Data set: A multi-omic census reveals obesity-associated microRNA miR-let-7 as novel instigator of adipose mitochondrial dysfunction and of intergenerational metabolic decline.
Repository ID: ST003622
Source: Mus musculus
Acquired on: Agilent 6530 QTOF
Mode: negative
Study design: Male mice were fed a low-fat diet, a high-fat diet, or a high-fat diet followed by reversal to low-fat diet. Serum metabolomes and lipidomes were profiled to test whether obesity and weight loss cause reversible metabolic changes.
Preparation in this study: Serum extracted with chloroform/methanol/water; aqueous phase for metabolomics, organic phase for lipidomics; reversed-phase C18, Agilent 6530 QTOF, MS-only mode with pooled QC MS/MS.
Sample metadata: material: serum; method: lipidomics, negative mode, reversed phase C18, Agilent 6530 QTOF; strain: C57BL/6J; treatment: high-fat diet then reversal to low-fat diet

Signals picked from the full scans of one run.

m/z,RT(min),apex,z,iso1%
662.364,1.35,2.0e4,1,36
738.351,1.35,6.2e3,1,37
744.368,1.35,4.8e3,1,41
506.324,1.35,4.1e3,1,40
299.258,1.35,4.0e3,1,26
237.186,1.38,1.0e5,1,17
319.190,1.38,2.2e4,1,22
489.277,1.38,1.6e4,1,32
401.192,1.38,6.2e3,1,26
271.227,1.39,5.6e3,-,-
498.289,1.39,4.0e3,-,-
557.354,1.40,3.3e3,-,-
478.293,1.43,1.7e4,1,28
469.296,1.44,3.4e3,-,-
540.365,1.46,4.1e3,1,34
463.012,1.48,5.4e3,-,-
568.357,1.49,9.1e3,1,33
473.282,1.52,1.4e4,1,31
606.376,1.55,4.2e3,1,40
249.186,1.63,1.4e4,1,20
307.189,1.63,7.3e3,-,-
490.280,1.63,4.2e3,1,30
225.186,1.65,4.3e4,1,15
297.243,1.65,3.6e3,1,28
489.276,1.67,1.3e4,-,-
100.934,1.76,5.8e3,-,-
341.269,1.76,4.7e3,1,26
275.201,1.84,9.6e3,1,18
740.366,1.85,6.6e3,-,-
746.383,1.85,6.0e3,-,-
508.340,1.85,4.1e3,1,36
582.377,1.86,3.0e5,1,31
664.379,1.86,2.1e4,1,33
413.290,1.86,1.5e4,1,28
1105.740,1.86,7.1e3,1,59
558.333,1.88,3.4e3,-,-
400.146,1.89,3.3e3,-,-
251.201,1.90,1.1e4,1,23
480.309,1.98,1.9e4,1,28
499.171,2.02,4.9e3,-,-
608.392,2.07,9.1e3,1,37
227.202,2.12,1.6e5,1,15
391.207,2.12,8.8e3,1,21
473.210,2.12,4.1e3,-,-
309.204,2.12,2.7e4,1,18
277.217,2.29,9.4e4,1,21
359.220,2.30,1.3e4,1,26
441.229,2.31,4.0e3,-,-
301.217,2.36,9.9e3,1,25
596.392,2.38,3.9e3,1,41
657.214,2.43,4.1e3,-,-
365.231,2.43,3.5e3,1,28
253.218,2.44,1.0e6,1,17
335.220,2.44,1.5e5,1,20
417.223,2.44,4.7e4,1,22
529.423,2.44,1.6e4,1,34
499.225,2.44,1.6e4,1,30
611.426,2.44,1.4e4,1,37
411.206,2.44,9.0e3,1,26
693.428,2.44,7.1e3,1,39
581.229,2.44,6.0e3,1,30
338.198,2.44,5.0e3,1,32
351.197,2.44,4.0e3,-,-
493.209,2.45,7.2e3,1,27
389.192,2.45,6.0e3,1,28
465.304,2.45,8.8e4,1,32
575.212,2.45,5.2e3,1,32
547.307,2.46,1.5e4,1,34
415.305,2.46,1.2e4,1,28
309.175,2.58,3.7e3,-,-
241.217,2.64,1.8e4,1,18
323.220,2.64,3.3e3,-,-
467.317,2.65,4.2e3,1,34
695.311,2.70,6.9e3,1,42
734.502,2.72,6.2e3,1,48
421.157,2.73,3.8e3,-,-
607.244,2.78,6.6e3,-,-
827.463,2.78,4.1e3,1,47
361.236,2.79,2.3e5,1,21
581.454,2.79,3.0e4,1,43
663.457,2.79,2.4e4,1,40
525.241,2.79,1.8e4,1,28
437.221,2.79,9.1e3,1,29
519.224,2.79,7.5e3,1,28
377.210,2.79,6.6e3,1,26
415.210,2.79,6.4e3,1,24
364.213,2.79,5.2e3,1,33
391.246,2.79,4.3e3,1,25
1038.738,2.79,4.0e3,1,71
279.234,2.79,1.6e6,1,19
736.518,2.79,2.1e5,1,47
443.238,2.79,6.5e4,1,26
818.521,2.79,1.5e4,1,54
745.460,2.79,1.0e4,1,49
821.479,2.79,4.0e3,1,43
793.460,2.79,3.6e3,1,76
327.233,2.80,2.9e5,1,23
409.235,2.80,5.0e4,1,27
629.454,2.80,1.6e4,1,46
491.239,2.80,1.0e4,1,32
711.457,2.80,9.5e3,1,44
601.228,2.80,4.6e3,1,32
687.456,2.81,7.8e3,1,41
683.230,2.81,3.7e3,-,-
605.454,2.82,1.3e4,1,39
610.408,2.82,1.1e4,1,34
653.454,2.82,4.7e3,1,53
303.233,2.83,2.9e5,1,21
385.235,2.83,5.1e4,1,26
467.239,2.83,1.1e4,1,29
549.241,2.84,3.8e3,1,35
267.233,2.87,2.8e4,1,19
762.534,2.87,1.3e4,1,53
349.236,2.88,4.9e3,1,23
445.202,2.89,1.2e4,-,-
469.028,2.94,3.3e3,-,-
489.277,2.96,5.8e3,-,-
339.233,2.97,3.7e4,1,27
605.405,2.98,6.9e3,1,43
400.146,3.01,3.4e3,-,-
861.468,3.02,3.3e3,1,50
255.234,3.03,1.9e6,1,18
337.236,3.03,3.2e5,1,19
615.457,3.03,3.7e4,1,38
533.454,3.03,3.6e4,1,35
501.242,3.03,3.4e4,1,24
329.248,3.03,2.9e4,1,24
697.459,3.03,1.8e4,1,41
353.209,3.03,1.0e4,1,23
691.443,3.03,8.8e3,1,37
391.208,3.03,6.9e3,-,-
773.448,3.03,6.5e3,1,44
411.251,3.03,6.2e3,-,-
435.213,3.03,5.3e3,1,29
659.231,3.03,5.0e3,-,-
855.451,3.03,4.8e3,1,48
367.247,3.03,4.8e3,1,25
609.440,3.03,4.6e3,1,54
893.678,3.03,4.2e3,1,60
665.247,3.03,3.8e3,1,34
419.239,3.03,1.1e5,1,22
413.222,3.03,1.6e4,1,23
495.225,3.03,1.2e4,1,25
583.244,3.03,1.1e4,1,28
779.464,3.03,8.1e3,1,52
351.223,3.03,4.0e3,-,-
811.676,3.03,3.8e3,1,57
473.210,3.03,3.5e3,-,-
313.192,3.03,3.3e3,-,-
577.227,3.04,7.4e3,1,30
750.533,3.07,3.4e3,1,58
305.248,3.08,3.9e4,1,22
387.251,3.08,7.5e3,1,25
537.379,3.13,7.2e3,1,36
588.430,3.14,7.9e3,-,-
590.444,3.16,1.7e4,1,32
329.248,3.17,4.9e4,1,24
411.251,3.18,9.7e3,1,31
603.243,3.20,7.4e3,1,30
522.244,3.20,3.7e3,1,24
527.257,3.21,3.7e4,1,28
366.229,3.21,1.1e4,1,21
417.223,3.21,1.0e4,1,25
743.474,3.21,1.0e4,1,47
971.726,3.21,7.2e3,1,70
339.208,3.21,5.1e3,1,34
377.237,3.21,3.8e3,1,32
913.499,3.21,3.6e3,1,60
281.249,3.22,3.3e6,1,20
363.252,3.22,5.0e5,1,22
445.254,3.22,1.4e5,1,24
585.486,3.22,8.1e4,1,39
667.488,3.22,6.7e4,1,41
749.491,3.22,2.7e4,1,40
439.237,3.22,2.0e4,1,23
379.226,3.22,1.3e4,1,23
609.261,3.22,1.0e4,1,34
831.494,3.22,9.7e3,1,50
889.722,3.22,8.2e3,1,59
825.477,3.22,7.6e3,1,43
661.471,3.22,7.4e3,1,45
393.262,3.22,5.5e3,1,29
499.225,3.22,5.0e3,1,25
1053.728,3.22,4.7e3,1,65
965.709,3.22,3.8e3,1,74
1047.711,3.22,3.5e3,1,76
461.229,3.23,5.3e3,1,31
907.481,3.23,4.6e3,1,61
1129.713,3.23,3.8e3,1,68
622.381,3.23,3.8e3,-,-
475.265,3.23,3.4e3,1,27
521.240,3.23,1.3e4,-,-
423.269,3.23,4.0e3,-,-
349.236,3.24,3.6e3,-,-
685.245,3.25,4.4e3,1,31
691.263,3.26,3.4e3,1,38
846.551,3.31,6.5e3,1,46
764.549,3.32,5.7e4,1,51
355.264,3.32,7.5e3,1,31
331.264,3.37,3.5e4,1,24
413.268,3.37,5.8e3,1,31
560.434,3.37,5.1e4,1,35
269.248,3.37,1.9e4,1,20
572.434,3.38,5.5e3,1,53
602.445,3.42,2.5e4,1,40
389.274,3.43,4.9e3,-,-
604.460,3.44,6.8e4,1,38
307.264,3.45,3.0e4,1,22
686.464,3.45,3.3e3,-,-
776.497,3.50,7.1e3,1,45
574.451,3.55,3.0e5,1,35
295.264,3.55,1.3e4,1,22
656.453,3.55,9.2e3,1,42
586.450,3.58,1.4e4,1,41
616.460,3.61,1.8e4,1,38
618.476,3.62,6.9e4,1,38
357.279,3.66,4.2e3,1,33
441.254,3.71,3.6e3,-,-
523.257,3.71,3.6e3,1,32
283.265,3.72,5.4e5,1,19
365.267,3.72,7.8e4,1,21
447.270,3.72,2.5e4,1,30
529.274,3.72,1.0e4,1,27
589.516,3.72,5.5e3,1,42
611.276,3.72,4.8e3,1,34
441.252,3.72,4.8e3,1,30
671.518,3.72,4.3e3,1,45
419.239,3.72,3.7e3,1,31
612.466,3.74,4.0e3,1,37
369.300,3.75,3.0e4,1,25
451.303,3.75,6.3e3,1,31
980.017,3.79,4.2e5,1,21
119.036,3.79,1.9e5,1,6
248.961,3.79,6.9e3,-,-
397.299,3.79,6.0e3,1,28
805.986,3.79,3.7e3,1,30
645.508,3.80,4.6e3,1,50
588.466,3.85,2.7e5,1,36
670.467,3.85,8.0e3,1,46
473.285,3.85,5.0e3,-,-
309.279,3.86,1.2e5,1,21
391.282,3.86,1.5e4,1,25
600.465,3.87,9.3e3,1,47
630.476,3.88,6.2e3,1,44
807.502,3.89,3.8e3,1,56
521.383,3.91,2.3e4,1,35
632.491,3.92,2.0e4,1,40
603.387,3.92,7.3e3,1,37
641.408,3.99,1.0e4,1,42
733.548,4.01,4.3e3,1,53
614.481,4.05,8.4e3,1,41
626.481,4.05,3.3e3,1,42
833.518,4.08,7.9e4,1,47
915.520,4.08,6.1e3,1,56
297.279,4.08,5.7e3,1,25
764.527,4.10,3.3e3,1,65
881.518,4.13,2.5e4,1,53
857.518,4.14,2.9e5,1,49
939.521,4.14,1.6e4,1,56
421.157,4.14,3.5e3,-,-
1021.525,4.14,5.5e3,1,49
602.481,4.17,9.6e4,1,38
841.567,4.19,3.7e3,1,53
759.564,4.20,2.7e4,1,46
859.531,4.21,6.3e4,1,47
941.535,4.21,4.9e3,1,47
923.589,4.22,5.1e3,1,62
1001.610,4.22,4.6e3,1,66
887.617,4.23,1.6e4,1,58
907.534,4.26,5.1e3,1,65
883.534,4.27,1.9e5,1,51
745.502,4.27,7.2e3,1,43
965.536,4.28,1.1e4,1,61
747.563,4.30,7.5e3,1,52
143.991,4.31,5.3e3,-,-
465.307,4.33,7.6e3,-,-
628.496,4.34,4.0e3,1,45
847.536,4.34,3.4e3,1,58
616.496,4.36,4.1e3,1,45
835.533,4.39,2.0e4,1,52
871.533,4.41,1.9e4,1,48
700.535,4.42,3.5e3,1,51
159.976,4.43,3.8e3,-,-
311.295,4.45,1.4e4,1,28
732.562,4.47,5.6e4,1,41
768.538,4.47,7.9e3,1,47
814.562,4.47,6.0e3,-,-
846.555,4.47,5.5e3,1,57
822.592,4.48,3.3e3,1,47
463.012,4.49,5.5e3,-,-
788.543,4.52,1.4e4,1,52
469.028,4.52,4.6e3,-,-
1426.840,4.52,3.7e3,1,75
446.375,4.53,1.4e4,1,33
387.026,4.54,1.0e4,-,-
239.095,4.54,3.6e3,-,-
305.023,4.55,2.0e4,1,11
445.367,4.55,6.2e3,-,-
337.310,4.56,1.4e4,1,27
519.368,4.57,7.6e3,1,39
446.203,4.57,3.5e3,1,25
925.586,4.58,4.9e3,1,46
761.580,4.58,9.6e4,1,46
843.583,4.58,1.1e4,1,51
1452.856,4.58,6.2e3,1,91
747.520,4.58,5.8e3,1,46
812.543,4.58,4.9e3,1,58
400.146,4.58,3.3e3,-,-
171.027,4.59,1.5e4,1,9
943.550,4.60,7.4e3,1,51
861.549,4.61,2.2e5,1,50
709.502,4.61,1.3e4,1,44
791.509,4.61,4.8e3,1,56
341.110,4.61,3.7e3,-,-
537.378,4.62,9.3e3,1,37
627.498,4.63,1.9e5,1,44
909.549,4.66,6.3e4,1,55
885.550,4.67,2.2e6,1,53
885.781,4.67,1.9e5,1,49
967.552,4.67,3.2e4,1,59
887.898,4.67,1.1e4,-,-
1049.554,4.67,6.5e3,1,62
629.513,4.70,6.7e4,1,43
750.527,4.72,3.7e3,1,51
897.565,4.72,3.5e3,-,-
814.559,4.72,4.3e4,1,51
711.516,4.72,6.3e3,1,43
653.514,4.72,6.2e3,1,49
915.599,4.73,8.0e3,1,61
828.545,4.73,4.6e3,-,-
896.562,4.74,6.7e3,-,-
714.551,4.75,3.6e4,1,45
465.308,4.77,4.6e3,-,-
479.372,4.77,4.6e4,1,31
899.564,4.77,1.3e4,1,55
920.563,4.77,4.0e3,1,68
559.470,4.77,3.7e3,-,-
158.975,4.79,2.4e4,-,-
838.559,4.79,2.4e4,1,54
561.376,4.79,9.0e3,1,34
911.563,4.80,2.4e4,1,53
353.202,4.80,5.7e3,1,25
253.033,4.80,3.7e3,-,-
449.151,4.80,3.4e3,1,28
171.027,4.81,4.3e4,1,6
305.022,4.81,2.9e4,1,12
489.374,4.81,2.2e4,1,30
293.176,4.81,1.6e4,1,23
387.025,4.81,1.4e4,1,14
381.008,4.81,1.2e4,1,13
400.145,4.81,1.0e4,-,-
463.011,4.81,9.6e3,1,19
341.110,4.81,9.6e3,1,17
291.198,4.81,9.2e3,1,20
61.989,4.81,5.6e3,-,-
179.056,4.81,5.4e3,-,-
376.101,4.81,4.9e3,-,-
283.031,4.81,4.4e3,-,-
291.007,4.81,4.4e3,-,-
397.226,4.81,3.6e3,1,31
194.988,4.82,2.6e4,-,-
445.198,4.82,2.5e4,-,-
127.001,4.82,1.5e4,-,-
773.532,4.82,1.5e4,1,49
143.991,4.82,1.4e4,-,-
265.147,4.82,1.2e4,1,16
305.214,4.82,9.8e3,1,21
277.183,4.82,9.1e3,1,18
309.174,4.82,7.9e3,1,21
89.024,4.82,7.1e3,-,-
422.131,4.82,6.3e3,1,38
156.998,4.82,6.0e3,-,-
116.972,4.82,5.8e3,-,-
488.377,4.82,5.3e3,-,-
319.230,4.82,4.5e3,1,25
159.976,4.82,4.0e3,-,-
174.002,4.82,3.4e3,-,-
155.000,4.82,3.4e3,-,-
100.933,4.82,1.2e4,-,-
340.124,4.82,5.2e3,-,-
802.559,4.82,5.0e3,1,49
401.136,4.82,4.5e3,1,29
337.230,4.82,4.2e3,-,-
545.013,4.82,3.6e3,-,-
101.001,4.82,3.5e3,-,-
887.564,4.83,2.6e5,1,48
469.028,4.83,4.9e3,1,20
101.004,4.83,3.4e3,-,-
446.202,4.84,6.0e3,1,24
712.497,4.84,4.7e3,1,55
375.178,4.84,4.6e3,-,-
181.071,4.84,4.4e3,-,-
969.566,4.85,9.6e3,1,54
507.365,4.87,4.3e3,1,32
760.493,4.90,7.3e3,1,52
872.563,4.91,6.7e3,1,53
425.362,4.91,3.5e3,-,-
790.559,4.92,3.9e4,1,48
736.495,4.92,9.8e3,1,52
922.577,4.93,6.1e3,1,63
